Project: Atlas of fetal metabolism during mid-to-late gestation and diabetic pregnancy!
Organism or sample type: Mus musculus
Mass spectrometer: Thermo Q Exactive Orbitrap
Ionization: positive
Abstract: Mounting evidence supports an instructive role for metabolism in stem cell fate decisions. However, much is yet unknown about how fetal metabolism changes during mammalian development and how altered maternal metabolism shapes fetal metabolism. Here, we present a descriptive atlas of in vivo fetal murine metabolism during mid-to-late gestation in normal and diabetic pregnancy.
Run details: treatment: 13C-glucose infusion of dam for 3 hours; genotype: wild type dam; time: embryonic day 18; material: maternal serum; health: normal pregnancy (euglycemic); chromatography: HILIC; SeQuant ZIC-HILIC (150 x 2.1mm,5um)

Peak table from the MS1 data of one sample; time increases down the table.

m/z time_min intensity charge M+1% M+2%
608.8001 16.62 1.1e5 - - -
794.8010 16.62 1.1e5 - - -
754.7824 16.62 1.0e5 - - -
640.8319 16.62 9.6e4 - - -
234.8806 16.62 7.8e4 - - -
714.7648 16.62 7.7e4 - - -
502.8103 16.62 7.5e4 - - -
568.7821 16.62 7.5e4 - - -
598.8409 16.62 7.3e4 - - -
546.8010 16.62 6.4e4 - - -
128.9670 16.62 6.4e4 - - -
838.7641 16.62 5.8e4 - - -
462.8181 16.68 2.5e5 - - -
586.8183 16.68 2.5e5 - - -
524.8184 16.68 1.6e5 - - -
692.7823 16.68 1.2e5 - - -
184.9462 16.68 8.6e4 - - -
630.7833 16.68 6.3e4 - - -
250.9323 16.68 5.6e4 - - -
374.8652 16.68 4.6e4 - - -
878.7816 16.68 4.6e4 - - -
650.8189 16.68 4.1e4 - - -
460.8715 16.68 3.8e4 - - -
798.7464 16.68 3.3e4 - - -
144.9464 16.73 2.8e5 - - -
664.7925 16.73 2.7e5 - - -
144.9064 16.73 2.1e5 - - -
748.7744 16.73 2.1e5 - - -
726.7924 16.73 1.9e5 - - -
224.9115 16.73 1.7e5 - - -
478.7924 16.73 1.5e5 - - -
602.7922 16.73 1.4e5 - - -
686.7744 16.73 1.1e5 - - -
832.7569 16.73 1.1e5 - - -
540.7926 16.73 8.7e4 - - -
932.7116 16.73 8.5e4 - - -
916.7376 16.73 8.2e4 - - -
708.7557 16.73 8.0e4 - - -
810.7739 16.73 8.0e4 - - -
624.7736 16.73 7.2e4 - - -
770.7562 16.73 6.8e4 - - -
582.8090 16.73 6.1e4 - - -
666.7910 16.73 5.2e4 - - -
160.8755 16.73 4.7e4 - - -
644.8094 16.73 4.3e4 - - -
584.7557 16.73 4.1e4 - - -
270.8992 16.73 4.0e4 - - -
78.9636 16.73 3.5e4 - - -
227.9249 16.73 3.1e4 - - -
642.8107 16.78 2.6e5 - - -
518.8104 16.78 2.4e5 - - -
412.8210 16.78 2.2e5 - - -
680.7663 16.78 1.9e5 - - -
308.8547 16.78 1.7e5 - - -
456.8103 16.78 1.5e5 - - -
764.7483 16.78 1.3e5 - - -
742.7661 16.78 1.2e5 - - -
848.7305 16.78 9.5e4 - - -
618.7658 16.78 9.1e4 - - -
494.7662 16.78 8.6e4 - - -
702.7482 16.78 8.5e4 - - -
184.8917 16.78 8.3e4 - - -
786.7294 16.78 6.4e4 - - -
184.9279 16.78 6.4e4 - - -
556.7661 16.78 5.8e4 - - -
660.7830 16.78 5.4e4 - - -
826.7478 16.78 4.5e4 - - -
498.8262 16.78 4.4e4 - - -
948.6864 16.78 4.2e4 - - -
390.7999 16.78 4.2e4 - - -
640.7481 16.78 4.1e4 - - -
184.9262 16.78 3.8e4 - - -
222.9162 16.78 3.5e4 - - -
746.7136 16.78 3.4e4 - - -
250.8497 16.78 3.4e4 - - -
740.7018 16.78 3.2e4 - - -
500.8671 16.78 2.4e4 - - -
146.9056 16.78 2.1e4 - - -
284.8750 16.84 2.5e5 - - -
512.8026 16.84 2.4e5 - - -
388.8019 16.84 2.3e5 - - -
658.7845 16.84 1.7e5 - - -
79.9901 16.84 1.6e5 - - -
450.8023 16.84 1.6e5 - - -
144.9442 16.84 1.6e5 - - -
534.7843 16.84 1.4e5 - - -
160.8460 16.84 1.3e5 - - -
428.7955 16.84 1.2e5 - - -
472.7843 16.84 9.7e4 - - -
780.7217 16.84 8.9e4 - - -
634.7398 16.84 7.0e4 - - -
718.7223 16.84 6.9e4 - - -
864.7042 16.84 6.6e4 - - -
144.9178 16.84 5.7e4 - - -
514.8007 16.84 5.4e4 - - -
682.7643 16.84 5.0e4 - - -
492.8185 16.84 4.9e4 - - -
200.8179 16.84 4.8e4 - - -
136.0211 16.84 4.6e4 - - -
724.7293 16.84 4.5e4 - - -
78.9375 16.84 4.4e4 - - -
240.8852 16.84 4.4e4 - - -
144.9415 16.84 4.4e4 - - -
200.8619 16.84 4.4e4 - - -
802.7030 16.84 3.5e4 - - -
698.7388 16.84 3.5e4 - - -
200.9238 16.84 3.4e4 - - -
662.7318 16.84 3.4e4 - - -
818.6767 16.84 3.3e4 - - -
842.7208 16.84 3.2e4 - - -
152.9716 16.84 2.9e4 - - -
536.7826 16.84 2.5e4 - - -
572.7394 16.84 2.5e4 - - -
204.8893 16.84 2.3e4 - - -
406.8386 16.89 2.6e5 - - -
490.8205 16.89 2.5e5 - - -
80.9541 16.89 2.4e5 - - -
612.7584 16.89 1.9e5 - - -
160.8784 16.89 1.5e5 - - -
246.8808 16.89 1.5e5 - - -
160.9543 16.89 1.4e5 - - -
696.7399 16.89 1.4e5 - - -
144.9335 16.89 1.3e5 - - -
324.8285 16.89 1.2e5 - - -
368.8181 16.89 1.1e5 - - -
430.8182 16.89 1.0e5 - - -
160.8936 16.89 9.9e4 - - -
404.7760 16.89 9.1e4 - - -
144.9508 16.89 8.0e4 - - -
466.7763 16.89 8.0e4 - - -
758.7395 16.89 6.9e4 - - -
488.7579 16.89 6.6e4 - - -
392.8619 16.89 6.5e4 - - -
144.9380 16.89 6.1e4 - - -
796.6959 16.89 6.0e4 - - -
550.7581 16.89 5.9e4 - - -
160.9063 16.89 5.7e4 - - -
510.7400 16.89 5.3e4 - - -
880.6787 16.89 5.2e4 - - -
444.7690 16.89 4.8e4 - - -
614.7564 16.89 4.7e4 - - -
774.7139 16.89 4.5e4 - - -
160.9134 16.89 4.5e4 - - -
734.6954 16.89 4.5e4 - - -
300.8487 16.89 4.3e4 - - -
530.7747 16.89 4.2e4 - - -
78.9483 16.89 4.2e4 - - -
676.7562 16.89 3.5e4 - - -
452.8001 16.89 3.3e4 - - -
272.0316 16.89 2.9e4 - - -
430.7925 16.89 2.6e4 - - -
286.8344 16.89 2.2e4 - - -
444.7942 16.94 2.7e5 - - -
382.7941 16.94 2.3e5 - - -
144.9743 16.94 1.9e5 - - -
144.8814 16.94 1.7e5 - - -
338.8044 16.94 1.7e5 - - -
506.7945 16.94 1.6e5 - - -
528.7764 16.94 1.4e5 - - -
674.7583 16.94 1.2e5 - - -
164.8970 16.94 8.4e4 - - -
222.9008 16.94 8.4e4 - - -
446.7920 16.94 8.3e4 - - -
712.7140 16.94 8.0e4 1 20 -
124.9434 16.94 6.8e4 - - -
408.8364 16.94 6.6e4 - - -
180.8708 16.94 6.5e4 - - -
384.7920 16.94 6.1e4 - - -
252.0478 16.94 5.5e4 - - -
112.9797 16.94 5.5e4 - - -
144.9026 16.94 5.5e4 - - -
508.7926 16.94 4.8e4 - - -
630.7302 16.94 3.6e4 - - -
566.7316 16.94 3.5e4 - - -
176.9369 16.94 3.5e4 - - -
650.7138 16.94 3.5e4 - - -
692.7300 16.94 3.1e4 - - -
94.9195 16.94 3.1e4 - - -
896.6521 16.94 2.9e4 - - -
406.7738 16.94 2.7e4 - - -
468.7742 16.94 2.6e4 - - -
504.7314 16.94 2.5e4 - - -
162.8760 16.94 2.4e4 - - -
798.6940 16.94 2.3e4 - - -
546.7481 16.94 2.1e4 - - -
651.7438 16.94 2.0e4 - - -
262.8546 17.00 2.1e5 - - -
606.7502 17.00 1.5e5 - - -
300.8102 17.00 1.5e5 - - -
422.8124 17.00 1.4e5 - - -
160.9238 17.00 1.4e5 - - -
140.9170 17.00 1.1e5 - - -
362.8100 17.00 1.0e5 - - -
628.7321 17.00 1.0e5 - - -
460.7681 17.00 9.0e4 - - -
522.7682 17.00 6.1e4 - - -
398.7679 17.00 6.1e4 - - -
690.7318 17.00 6.1e4 - - -
544.7501 17.00 6.0e4 - - -
608.7484 17.00 5.8e4 - - -
340.8024 17.00 4.9e4 - - -
354.7781 17.00 4.6e4 - - -
424.8099 17.00 4.0e4 - - -
728.6876 17.00 4.0e4 - - -
462.7658 17.00 3.9e4 - - -
482.7504 17.00 3.3e4 - - -
750.6686 17.00 2.7e4 - - -
980.6319 17.00 2.4e4 - - -
624.7220 17.00 2.2e4 - - -
162.9211 17.00 2.0e4 - - -
744.6600 17.00 1.9e4 - - -
98.9259 17.00 1.9e4 - - -
834.6498 17.00 1.7e4 - - -
276.8304 17.06 2.6e5 - - -
338.8304 17.06 1.5e5 - - -
232.8408 17.06 1.3e5 - - -
238.8747 17.06 1.2e5 - - -
278.8284 17.06 7.4e4 - - -
376.7861 17.06 7.0e4 - - -
314.7859 17.06 6.5e4 - - -
160.8859 17.06 4.7e4 - - -
438.7861 17.06 4.4e4 - - -
340.8283 17.06 4.2e4 - - -
644.7062 17.06 4.0e4 - - -
234.8389 17.06 3.8e4 - - -
812.6695 17.06 3.7e4 - - -
176.8666 17.06 3.2e4 - - -
94.9397 17.06 3.2e4 - - -
316.7841 17.06 2.7e4 - - -
420.7497 17.06 2.7e4 - - -
378.7839 17.06 2.5e4 - - -
790.6864 17.06 2.3e4 - - -
476.7421 17.06 2.1e4 - - -
302.8083 17.06 1.6e4 - - -
244.9241 17.06 1.6e4 - - -
160.9214 17.12 7.7e4 - - -
288.0055 17.12 4.8e4 - - -
622.7240 17.12 4.0e4 - - -
277.0936 17.12 3.7e4 - - -
176.8487 17.12 3.5e4 - - -
240.8728 17.12 3.0e4 - - -
524.7666 17.12 2.5e4 - - -
828.6419 17.12 2.4e4 - - -
706.7042 17.12 2.4e4 - - -
238.8901 17.12 2.1e4 - - -
666.6874 17.12 1.7e4 - - -
814.6685 17.12 1.7e4 - - -
560.7238 17.12 1.6e4 - - -
660.7304 17.12 1.4e4 - - -
766.6418 17.12 1.4e4 - - -
610.7514 17.12 1.3e4 - - -
166.1069 17.12 1.2e4 - - -
243.9796 17.17 4.4e4 - - -
232.0394 17.17 2.4e4 - - -
172.9188 17.17 1.6e4 - - -
89.0688 17.17 1.5e4 - - -
198.9221 17.23 3.5e4 - - -
212.0824 17.23 1.0e4 - - -
94.9202 17.29 1.4e4 - - -
212.0630 17.39 1.6e4 - - -
746.7141 17.45 7.5e3 - - -
654.7486 17.51 9.0e3 - - -
635.7700 17.51 7.4e3 - - -
656.7211 17.51 6.1e3 - - -
212.0147 17.57 1.4e4 - - -
802.7035 17.57 8.3e3 - - -
688.7506 17.57 7.5e3 - - -
740.7031 17.57 6.7e3 - - -
738.7295 17.57 5.7e3 - - -
719.7524 17.57 5.6e3 - - -
682.7645 17.57 5.5e3 - - -
212.1311 17.63 1.1e4 - - -
948.6869 17.63 8.2e3 - - -
257.1485 17.63 7.5e3 - - -
556.7657 17.63 7.5e3 - - -
604.7697 17.63 6.8e3 - - -
677.7611 17.63 6.3e3 - - -
681.7670 17.63 5.8e3 - - -
886.6852 17.63 4.7e3 - - -
649.7664 17.63 4.7e3 - - -
640.7477 17.68 6.8e3 - - -
669.7746 17.68 6.1e3 - - -
143.9844 17.68 5.8e3 - - -
699.7428 17.68 5.5e3 - - -
646.7582 17.74 9.1e3 - - -
101.0711 17.74 5.4e3 - - -
117.1386 17.74 5.3e3 - - -
99.0554 17.74 4.2e3 - - -
150.0262 17.80 4.8e3 - - -
89.0712 17.80 4.4e3 - - -
730.7404 17.86 8.3e3 - - -
638.7753 17.86 7.8e3 - - -
786.7306 17.86 7.8e3 - - -
772.7332 17.86 5.9e3 - - -
814.7244 17.86 5.5e3 - - -
711.7654 17.86 5.3e3 - - -
186.1231 17.86 5.3e3 - - -
597.7853 17.86 4.8e3 - - -
724.7292 17.92 6.9e3 - - -
144.9223 17.92 6.7e3 - - -
826.7495 17.92 4.4e3 - - -
177.0854 17.92 4.1e3 - - -
848.7302 17.98 9.6e3 - - -
722.7569 17.98 7.3e3 - - -
627.7839 17.98 6.2e3 - - -
117.1021 17.98 6.0e3 - - -
212.1781 18.04 2.2e4 - - -
560.8269 18.04 7.7e3 - - -
374.8259 18.04 6.0e3 - - -
516.8419 18.04 5.9e3 - - -
304.8615 18.04 5.6e3 - - -
212.1275 18.10 2.2e4 - - -
588.7963 18.10 6.7e3 - - -
619.7968 18.10 6.5e3 - - -
117.0658 18.10 5.3e3 - - -
702.7478 18.16 1.3e4 - - -
932.7128 18.16 7.6e3 - - -
476.7954 18.16 7.3e3 - - -
672.7777 18.16 6.9e3 - - -
661.7878 18.16 6.9e3 - - -
611.8103 18.16 6.0e3 - - -
870.7111 18.16 5.0e3 - - -
582.8088 18.16 5.0e3 - - -
279.0920 18.16 4.5e3 - - -
257.1517 18.22 1.3e4 - - -
410.8253 18.22 7.7e3 - - -
703.7782 18.22 6.0e3 - - -
580.8104 18.28 3.2e4 - - -
478.7922 18.28 1.7e4 - - -
540.7918 18.28 9.7e3 - - -
624.7735 18.34 7.4e3 - - -
235.1165 18.34 5.0e3 - - -
664.7922 18.40 2.8e4 - - -
328.8791 18.40 1.5e4 - - -
602.7918 18.40 1.4e4 - - -
314.8880 18.40 9.0e3 - - -
212.0799 18.40 8.1e3 - - -
543.8582 18.40 5.1e3 - - -
334.8724 18.46 1.1e5 - - -
290.8829 18.46 1.0e5 - - -
396.8725 18.46 6.9e4 - - -
212.0836 18.46 2.4e4 - - -
748.7741 18.46 1.8e4 - - -
726.7919 18.46 1.3e4 - - -
916.7381 18.46 9.6e3 - - -
622.8016 18.46 7.9e3 - - -
277.1979 18.46 6.9e3 - - -
603.8228 18.46 6.7e3 - - -
118.1201 18.46 6.6e3 - - -
169.0041 18.46 5.2e3 - - -
198.1483 18.46 4.5e3 - - -
202.1065 18.46 4.2e3 - - -
460.8231 18.52 9.7e3 - - -
546.8012 18.52 8.3e3 - - -
706.7840 18.52 7.7e3 - - -
292.8807 18.52 6.7e3 - - -
695.7914 18.52 5.7e3 - - -
118.0723 18.52 5.4e3 - - -
518.7841 18.52 4.8e3 - - -
542.8547 18.58 6.3e4 - - -
670.8001 18.58 1.8e4 - - -
630.7858 18.58 1.0e4 - - -
708.7559 18.58 8.7e3 - - -
143.9844 18.58 6.1e3 - - -
938.7205 18.58 5.6e3 - - -
444.8494 18.58 5.3e3 - - -
572.8232 18.58 5.2e3 - - -
675.7819 18.58 5.1e3 - - -
194.1382 18.58 4.8e3 - - -
340.8804 18.64 5.6e4 - - -
356.8542 18.64 5.4e4 - - -
358.9168 18.64 5.0e4 - - -
418.8545 18.64 3.9e4 - - -
396.8467 18.64 3.2e4 - - -
502.8363 18.64 2.9e4 - - -
548.8627 18.64 2.6e4 - - -
212.1290 18.64 2.5e4 - - -
464.8807 18.64 2.5e4 - - -
440.8364 18.64 2.2e4 - - -
180.9634 18.64 1.9e4 - - -
570.8444 18.64 1.7e4 - - -
312.9051 18.64 1.6e4 - - -
228.9501 18.64 1.5e4 - - -
356.8960 18.64 1.1e4 - - -
770.7562 18.64 7.8e3 - - -
754.7825 18.64 7.8e3 - - -
645.8143 18.64 7.8e3 - - -
838.7643 18.64 7.7e3 - - -
128.9691 18.64 7.6e3 - - -
286.9270 18.64 7.4e3 - - -
778.8264 18.64 7.2e3 - - -
336.8696 18.64 7.2e3 - - -
129.9565 18.64 6.8e3 - - -
168.9695 18.64 5.4e3 - - -
130.9574 18.64 5.2e3 - - -
284.9191 18.64 5.2e3 - - -
729.7957 18.64 5.1e3 - - -
340.0399 18.64 4.7e3 - - -
128.9583 18.64 4.4e3 - - -
306.9009 18.64 4.3e3 - - -
